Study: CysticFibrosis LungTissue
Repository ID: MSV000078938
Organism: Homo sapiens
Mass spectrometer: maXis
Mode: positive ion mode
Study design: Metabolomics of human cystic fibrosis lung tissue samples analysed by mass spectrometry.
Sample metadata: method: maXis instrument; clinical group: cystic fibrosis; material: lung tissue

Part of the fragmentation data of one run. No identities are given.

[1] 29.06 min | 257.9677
       mz    I(rel)
-------------------
  140.918        13
  176.929         8
  180.914        11
  183.950         9
  188.953         8
  198.932        61
  200.925        13
  212.912        15
  213.935         8
  214.922        15
  216.944        46
  217.939        24
  227.031         9
  234.952       100
  236.946        15
  250.934        11
  252.955        23
  257.971        13

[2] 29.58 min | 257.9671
       mz    I(rel)
-------------------
   96.925         9
  159.964         9
  194.905        22
  198.928        25
  208.892         8
  212.920        10
  214.919        12
  216.939        28
  217.940        19
  230.928         8
  234.952       100
  235.946        13
  236.945        22
  242.941        11
  249.925         8
  250.939        11
  252.960        15
  253.965        10

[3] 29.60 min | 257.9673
       mz    I(rel)
-------------------
  133.984         9
  152.973         8
  153.961         9
  155.013         8
  159.948        11
  160.925         8
  172.973         8
  194.904        13
  198.928        42
  214.921        16
  216.941        51
  218.938        15
  232.925        12
  234.951       100
  235.948        19
  236.946        22
  250.942         9
  252.953        10

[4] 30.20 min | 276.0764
       mz    I(rel)
-------------------
  162.940         9
  196.003         8
  198.932        21
  199.929         8
  200.928         7
  202.967         8
  212.919        10
  216.940        33
  217.945        18
  218.939        11
  222.065         8
  234.953       100
  235.954        14
  236.944         8
  239.966         9
  252.960        31
  257.969        25
  260.928         8

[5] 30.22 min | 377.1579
       mz    I(rel)
-------------------
   98.976         7
  107.049         5
  110.974         7
  112.988         5
  114.970         4
  115.038         5
  126.974         7
  141.017         7
  152.986         9
  181.010        10
  196.016         7
  196.977         5
  199.022       100
  200.026         5
  215.078         5
  276.075         7
  285.074         7
  377.157        66

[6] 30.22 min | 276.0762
       mz    I(rel)
-------------------
  165.015         8
  196.017        13
  198.930        25
  198.962         9
  200.946        17
  216.942        44
  217.942        12
  230.936        17
  234.053         8
  234.951       100
  236.947        19
  239.960        11
  252.964        22
  253.961        10
  257.966        20
  259.968         9
  266.055         8
  267.967        10

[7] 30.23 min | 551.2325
       mz    I(rel)
-------------------
  141.016        11
  170.997         8
  175.004         9
  196.013         8
  206.071        14
  215.076        19
  264.076        10
  267.067         7
  276.078        22
  284.026         9
  285.082       100
  294.088        16
  305.107         7
  365.144        12
  374.149        38
  374.653        18
  375.151         7
  411.133         7

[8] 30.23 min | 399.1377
       mz    I(rel)
-------------------
  131.967         8
  154.967         9
  159.007        11
  168.063         9
  198.013         8
  208.063         8
  230.929         8
  254.063         9
  282.949         8
  291.857        12
  293.875         9
  313.059         8
  316.245         8
  338.874        10
  351.134        10
  371.023         8
  381.001        13
  399.138       100

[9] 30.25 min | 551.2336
       mz    I(rel)
-------------------
  141.016         8
  175.008         5
  187.007         5
  197.064         4
  206.070        10
  215.074        12
  264.073         8
  267.069         8
  276.076        23
  284.028         6
  285.081       100
  286.084        10
  294.086        18
  307.120         5
  365.141         8
  374.148        37
  374.650        15
  375.149         5

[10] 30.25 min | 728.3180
       mz    I(rel)
-------------------
  141.020         6
  196.012         9
  199.020        25
  206.071         8
  215.074         9
  264.078         5
  267.069        12
  276.076        35
  285.082        26
  373.097        20
  374.149       100
  374.650        39
  375.154        13
  377.156        63
  378.160         9
  393.116         7
  462.165        21
  462.664         7

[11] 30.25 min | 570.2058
       mz    I(rel)
-------------------
  152.986        12
  184.971        15
  202.988        12
  213.031        14
  214.984        12
  223.991        14
  243.048        19
  252.051        15
  258.959        13
  262.039        14
  276.951        17
  283.050        12
  322.061        15
  350.065        13
  393.121        52
  402.124       100
  403.131        12
  481.135        17

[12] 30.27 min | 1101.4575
       mz    I(rel)
-------------------
  214.985        14
  330.996        27
  349.005        17
  391.019        37
  393.124        46
  402.131        41
  411.130        26
  479.123        22
  481.138        22
  509.133        23
  551.140        31
  552.144        15
  569.154        48
  570.179        17
  747.289       100
  747.795        21
  748.294        55
 1101.443        29

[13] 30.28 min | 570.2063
       mz    I(rel)
-------------------
  172.978        10
  179.995         9
  183.987         9
  223.989        11
  234.052        12
  235.042        18
  243.057        10
  255.049        13
  269.047        12
  275.050        11
  322.067        11
  393.118        45
  394.067        11
  394.127         9
  402.126       100
  403.130        24
  404.123         9
  481.140        14

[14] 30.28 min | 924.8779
       mz    I(rel)
-------------------
  313.055        17
  322.065        15
  371.066        14
  392.076        13
  393.123        61
  402.127       100
  403.125        17
  481.136        15
  570.202        36
  570.705        33
  571.706        15
  747.291        43
  747.781        44
  748.290        25
  748.784        13
  749.281        13
  922.002        75
  923.004        32

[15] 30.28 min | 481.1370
       mz    I(rel)
-------------------
  110.974        21
  126.970        28
  154.966        19
  156.981        15
  158.995        35
  170.992        19
  177.007        15
  186.991        27
  205.004        17
  214.985        16
  279.002        25
  402.129        21
  429.141        14
  439.128       100
  440.129        24
  457.141        71
  458.137        18
  461.143        15

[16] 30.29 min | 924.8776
       mz    I(rel)
-------------------
  313.055        12
  350.113         9
  393.120        47
  396.363         8
  401.079         8
  402.126       100
  404.132        10
  411.118        10
  481.135        11
  570.199        43
  570.702        20
  571.219        12
  658.229         9
  747.279        30
  747.784        35
  748.292        11
  922.012        97
  923.022        35

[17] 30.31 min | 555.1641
       mz    I(rel)
-------------------
  141.019        14
  170.998        14
  196.012        11
  207.075        11
  215.075        12
  264.074        13
  267.071        24
  276.078        38
  277.080        24
  278.067        16
  285.080       100
  286.081        29
  287.075        29
  296.082        11
  365.141        15
  374.140        11
  374.651        18
  393.126        12

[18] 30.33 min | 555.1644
       mz    I(rel)
-------------------
  169.002        21
  170.992        24
  172.998        22
  197.073        19
  206.066        26
  214.988        18
  235.060        20
  267.072        28
  268.063        22
  276.077        77
  277.082        26
  278.066        17
  285.082       100
  287.078        20
  296.077        19
  347.119        17
  374.152        22
  375.146        30

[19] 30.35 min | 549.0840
       mz    I(rel)
-------------------
   97.025         5
  141.018        10
  159.026         6
  170.996         7
  182.018         6
  187.008         5
  196.012        10
  206.070         6
  215.077        23
  264.077        13
  267.068        14
  276.077        23
  284.033        11
  285.081       100
  294.085        14
  365.146         7
  374.147        38
  393.123         6

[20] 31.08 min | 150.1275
       mz    I(rel)
-------------------
   55.066         4
  106.068         2
  115.973         4
  116.931         8
  120.080        15
  121.088         7
  133.975         3
  134.097        17
  134.941        10
  135.104       100
  136.107         6
  137.109         3
  138.942         3
  142.981         3
  143.191         4
  150.127        83

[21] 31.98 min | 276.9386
       mz    I(rel)
-------------------
  121.041         9
  152.950         9
  180.946        21
  194.910        15
  198.932        62
  200.920         9
  212.916        11
  213.942         8
  216.940        47
  230.931        11
  234.952       100
  235.955        12
  236.951        23
  252.963        24
  257.967        18
  260.918        12
  265.938         8
  276.941        10

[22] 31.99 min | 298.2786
       mz    I(rel)
-------------------
  136.940         7
  191.173         7
  212.920        18
  214.918        23
  230.934        15
  231.889         8
  232.928        18
  239.232         8
  240.900         8
  248.945        10
  250.254        10
  250.934        14
  252.882         8
  258.920        10
  276.943        12
  280.264       100
  281.260        22
  282.272        16

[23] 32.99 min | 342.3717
       mz    I(rel)
-------------------
  184.208        13
  186.223        20
  240.897         8
  261.874         7
  276.171         7
  279.892         8
  281.896         8
  288.904         7
  294.924         8
  297.098         8
  298.927         8
  304.892         7
  310.283         7
  310.876         7
  329.880        10
  330.390        11
  332.891         9
  342.372       100

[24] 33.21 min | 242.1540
       mz    I(rel)
-------------------
   67.942         7
  152.961         9
  159.065        18
  168.077        10
  172.076         8
  177.059        10
  184.076        53
  185.083        52
  185.903         8
  191.938        11
  202.955        14
  208.178         8
  212.917        13
  221.928        13
  225.990         8
  230.934        10
  239.935        17
  242.154       100

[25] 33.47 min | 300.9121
       mz    I(rel)
-------------------
  162.925         5
  194.912         7
  211.956         5
  212.923         9
  216.030         5
  241.969         5
  252.272        13
  254.076         5
  258.930         6
  264.265        15
  265.244         5
  278.918         5
  282.281       100
  283.284        17
  284.285         7
  289.902         5
  296.907         5
  298.907         5

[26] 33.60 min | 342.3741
       mz    I(rel)
-------------------
  185.220         7
  186.222        24
  202.217        12
  204.875         7
  236.917         7
  272.887        10
  290.914         7
  291.871         8
  297.903        11
  298.202         8
  304.367         7
  306.895        12
  311.230         7
  311.884         8
  321.025         8
  331.887        13
  340.355         8
  342.375       100

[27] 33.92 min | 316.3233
       mz    I(rel)
-------------------
  149.067         7
  158.927         8
  204.866         7
  230.930         8
  231.894         7
  256.920         7
  260.928         7
  263.062         7
  276.907        11
  290.893         9
  291.896        11
  295.924         9
  296.925         9
  298.246         7
  298.309         9
  299.310         8
  301.897        14
  316.321       100

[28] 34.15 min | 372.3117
       mz    I(rel)
-------------------
  230.944         7
  232.928         7
  257.196         7
  274.875         8
  282.868         7
  291.924        10
  313.220         9
  313.259        12
  318.326         7
  329.880        12
  330.384         9
  332.381        10
  332.843         7
  336.885        10
  337.877         9
  354.885        18
  356.877         8
  372.311       100

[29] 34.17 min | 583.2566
       mz    I(rel)
-------------------
  251.116        10
  280.142        22
  296.135         6
  304.115        31
  319.124        10
  320.140        10
  343.127        16
  356.170        10
  374.155        11
  384.170         6
  402.184        22
  403.184        10
  416.198         6
  428.839         7
  481.224         7
  568.225        15
  569.234         8
  583.255       100

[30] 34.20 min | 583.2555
       mz    I(rel)
-------------------
  251.111         5
  280.144         5
  281.146         5
  304.120        12
  329.147         5
  356.171         6
  374.148         6
  389.169         6
  402.179        10
  403.181         4
  495.188         4
  506.183         7
  509.203         7
  510.243         4
  520.127         4
  524.249         4
  568.228         6
  583.256       100

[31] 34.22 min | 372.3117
       mz    I(rel)
-------------------
  221.843         4
  260.916         4
  293.357         4
  309.882         4
  313.241        17
  315.919         4
  324.393         4
  326.232         4
  326.864         4
  326.926         4
  329.885         7
  336.877         5
  354.888         9
  356.928         4
  360.894         4
  362.206         4
  362.869         4
  372.311       100

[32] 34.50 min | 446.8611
       mz    I(rel)
-------------------
  119.080        10
  133.099        13
  145.102        16
  159.114        12
  161.132        18
  163.150        13
  169.102        14
  175.157        10
  201.163        38
  215.183        11
  241.189        11
  254.205        22
  321.256        17
  332.217        10
  407.826        10
  414.303       100
  415.317        15
  432.313        31

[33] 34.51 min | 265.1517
       mz    I(rel)
-------------------
  105.068        23
  107.088        28
  113.986        22
  147.123        19
  150.007        24
  192.112        19
  199.122        24
  207.118        20
  221.925        28
  227.135        31
  230.924        28
  233.914        20
  236.140        28
  245.139        71
  248.128        28
  253.114        34
  254.144       100
  263.156        29

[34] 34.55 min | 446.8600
       mz    I(rel)
-------------------
  119.089         9
  135.117         7
  147.118        13
  149.134         8
  175.109         8
  175.149         9
  184.102         7
  201.169        10
  215.186        20
  238.147         9
  239.183         8
  271.930         8
  302.890         7
  339.271         7
  368.893         8
  414.303       100
  419.821        11
  432.315        21

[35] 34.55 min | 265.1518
       mz    I(rel)
-------------------
  113.987        46
  131.994        35
  142.035        23
  172.066        33
  189.168        36
  207.121        24
  213.163        29
  223.918        27
  230.926        41
  235.772        31
  244.729        26
  245.139       100
  247.099        35
  250.939        33
  252.926        24
  253.848        26
  254.146        82
  262.953        28

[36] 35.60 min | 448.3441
       mz    I(rel)
-------------------
  107.089         8
  145.107         9
  185.152         9
  206.926        10
  271.912         8
  334.812         9
  336.869        12
  344.891         9
  357.879         9
  365.379         9
  368.384         8
  368.873         8
  376.881         9
  378.831        10
  382.331         9
  414.682         8
  414.847        11
  448.344       100

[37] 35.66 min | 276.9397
       mz    I(rel)
-------------------
  157.996         8
  170.961        21
  180.953        13
  183.912         8
  185.905         9
  198.930        47
  212.923         8
  216.939        50
  217.936         8
  218.945        11
  234.952       100
  235.954        16
  236.948         9
  239.934         8
  252.964         9
  257.966        14
  260.922         9
  266.004         8

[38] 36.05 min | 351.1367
       mz    I(rel)
-------------------
  134.177         7
  162.947         9
  212.922         9
  218.066         8
  232.077         8
  233.089        23
  234.087         8
  236.906        11
  248.110       100
  249.113        19
  250.113        18
  282.898         9
  290.900         9
  294.890        10
  300.922        13
  320.893        10
  329.881        14
  351.137        20

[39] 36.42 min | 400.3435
       mz    I(rel)
-------------------
  144.096         5
  163.018         4
  227.987         4
  251.905         6
  292.927         4
  315.349         4
  317.239         6
  319.875         5
  321.982         4
  327.885         6
  340.386         5
  341.264        11
  342.263         6
  352.176         4
  357.861         8
  362.387         4
  368.261         5
  400.341       100

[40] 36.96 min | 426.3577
       mz    I(rel)
-------------------
  109.098         6
  144.103        20
  175.939         6
  229.127         5
  273.845         6
  291.067         5
  315.845         6
  317.877         5
  329.877        14
  336.891         5
  338.882         6
  354.237         6
  357.883         6
  367.284        13
  373.228         6
  386.855         7
  390.170         5
  426.358       100

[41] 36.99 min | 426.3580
       mz    I(rel)
-------------------
  144.103        17
  264.884         3
  264.923         3
  265.256         3
  290.915         3
  306.819         3
  328.382         4
  329.895         6
  330.202         3
  341.900         3
  355.870         3
  359.333         3
  360.872         3
  368.268         3
  368.877         3
  369.878         3
  401.335         3
  426.358       100

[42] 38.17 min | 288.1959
       mz    I(rel)
-------------------
  156.918         7
  159.070        48
  162.056        12
  166.927         7
  173.083        12
  184.073        13
  186.092        24
  187.092         7
  204.906        11
  218.906         7
  226.950         8
  239.936         8
  240.898         7
  244.941         9
  262.923         7
  262.946        11
  279.881         8
  288.196       100

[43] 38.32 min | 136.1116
       mz    I(rel)
-------------------
   88.952         6
  106.064        12
  106.967         8
  107.074         5
  115.966         6
  116.932        11
  120.084         9
  121.089       100
  122.090        10
  134.094         6
  136.114        29

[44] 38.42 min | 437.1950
       mz    I(rel)
-------------------
  228.880         3
  229.949         3
  262.153         3
  303.115         5
  332.857         4
  334.859         3
  342.838         3
  356.872         4
  370.878         4
  378.876         6
  386.197         3
  394.840         3
  396.879         6
  398.352         3
  398.896         3
  414.832         3
  416.847         3
  437.193       100

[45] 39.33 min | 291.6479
       mz    I(rel)
-------------------
  104.103        35
  124.999        28
  162.950        29
  180.958        37
  181.026        33
  184.071        42
  185.080        25
  197.895        30
  215.916        33
  240.038        24
  240.100       100
  241.097        27
  242.919        34
  244.881        20
  261.912        21
  267.925        32
  277.018        22
  283.148        20

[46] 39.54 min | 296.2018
       mz    I(rel)
-------------------
  158.928         2
  159.066         4
  160.075         2
  168.082        11
  169.083         2
  170.086         2
  170.922         1
  176.936         1
  184.077       100
  185.085        60
  186.087         9
  209.888         1
  214.919         2
  232.927         2
  233.900         3
  250.935         1
  260.912         2
  296.202        37

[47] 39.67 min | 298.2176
       mz    I(rel)
-------------------
  158.928         4
  159.068        39
  160.073         6
  168.080        10
  170.060         3
  172.076        22
  173.082         8
  184.076        42
  185.084        41
  186.091         9
  187.090         3
  198.095         3
  212.918         3
  214.914         4
  232.925         2
  276.930         2
  296.201        27
  298.216       100

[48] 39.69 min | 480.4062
       mz    I(rel)
-------------------
  109.103        11
  155.013         6
  161.137        11
  216.064         6
  285.117         6
  337.271        21
  338.270        10
  339.291        11
  371.270         6
  378.829         7
  414.854         5
  427.041         6
  450.829         5
  460.291        10
  461.291         5
  478.295         5
  478.331        15
  480.405       100

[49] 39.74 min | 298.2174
       mz    I(rel)
-------------------
  159.069        21
  160.070         6
  167.082         4
  172.077        15
  173.082         6
  184.075         9
  185.080         9
  193.957         4
  212.921         5
  214.909         6
  229.115         5
  230.003         4
  230.933         7
  250.952         5
  256.101         5
  259.924         4
  296.199        16
  298.217       100

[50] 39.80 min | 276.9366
       mz    I(rel)
-------------------
  104.107        63
  124.996        31
  162.947        49
  163.964        37
  166.062        34
  180.953        60
  184.071        66
  198.938        39
  216.946        47
  216.983        35
  220.952        27
  229.940        31
  233.897        35
  234.957       100
  239.941        30
  240.100        45
  252.962        27
  264.066        27

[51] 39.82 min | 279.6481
       mz    I(rel)
-------------------
  104.106        43
  112.992        32
  124.012        19
  124.999        29
  136.932        26
  154.948        25
  162.947        37
  163.017        21
  180.956        40
  181.023        21
  184.073       100
  185.072        34
  192.958        35
  193.950        27
  198.963        28
  210.972        23
  228.980        23
  240.097        28

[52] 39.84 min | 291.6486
       mz    I(rel)
-------------------
  104.105       100
  150.051        51
  162.943        74
  166.065        70
  180.959        64
  184.069        92
  192.954        45
  201.903        48
  216.985        52
  222.936        48
  226.019        55
  231.901        45
  240.096        52
  262.921        83
  267.911        51
  283.147        70
  284.147        45
  288.923        46

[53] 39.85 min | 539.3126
       mz    I(rel)
-------------------
  104.107        41
  146.982        18
  184.075        26
  221.023        10
  337.273        14
  338.288         9
  360.354        10
  462.809        10
  477.774        11
  483.249       100
  484.247        19
  486.297        10
  488.305        10
  497.805        11
  502.290         8
  502.332        16
  509.984        16
  539.308        33

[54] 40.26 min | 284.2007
       mz    I(rel)
-------------------
  159.070        13
  172.076        26
  184.075        37
  185.084        40
  186.088        11
  198.093        11
  199.099        11
  221.170         9
  224.935         8
  232.937         8
  233.911        13
  245.927         9
  248.155         9
  252.955         8
  260.917        21
  263.930         8
  269.921        13
  284.198       100

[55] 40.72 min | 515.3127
       mz    I(rel)
-------------------
  146.982       100
  240.091        10
  257.253        26
  275.271        14
  313.270        71
  314.274         9
  454.802        10
  459.256        36
  460.250        17
  467.213        14
  480.421        16
  515.311        40

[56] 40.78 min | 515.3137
       mz    I(rel)
-------------------
  146.981        58
  184.070         8
  239.235        17
  240.089        17
  257.243        17
  290.900        12
  313.273       100
  314.276        18
  356.855         7
  450.830         8
  454.794         9
  459.256        23
  460.230         7
  460.260        19
  478.330        10
  488.921        12
  515.315        46

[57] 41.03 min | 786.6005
       mz    I(rel)
-------------------
  184.075       100
  185.075        10
  445.220         6
  593.222         7
  726.147         8
  782.576         6
  783.561         7
  784.594        28
  786.606        25

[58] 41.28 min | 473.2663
       mz    I(rel)
-------------------
  120.967        12
  136.928        11
  154.937        16
  195.001        37
  313.274        39
  348.895        14
  385.445        13
  415.220        27
  433.235       100
  433.471        12
  434.252        20
  440.470        13
  443.247         9
  451.749        12
  452.337        13
  458.261        15
  467.192        13
  471.370        11

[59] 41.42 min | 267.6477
       mz    I(rel)
-------------------
  104.108        85
  112.990        88
  118.922        44
  124.041        38
  125.002        44
  136.931        84
  154.943        45
  158.038        42
  161.051        31
  162.946        46
  166.064        36
  180.960        67
  184.072       100
  192.959        48
  194.127        58
  208.000        37
  221.152        47
  240.107        35

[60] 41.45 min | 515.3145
       mz    I(rel)
-------------------
  104.107        27
  105.108         6
  146.982        19
  162.946         9
  184.072         7
  203.003         6
  210.966         7
  215.063         6
  240.094         6
  313.277        40
  359.182         6
  415.224        10
  459.248        94
  459.398         7
  460.255        26
  478.334        10
  479.330        10
  515.311       100
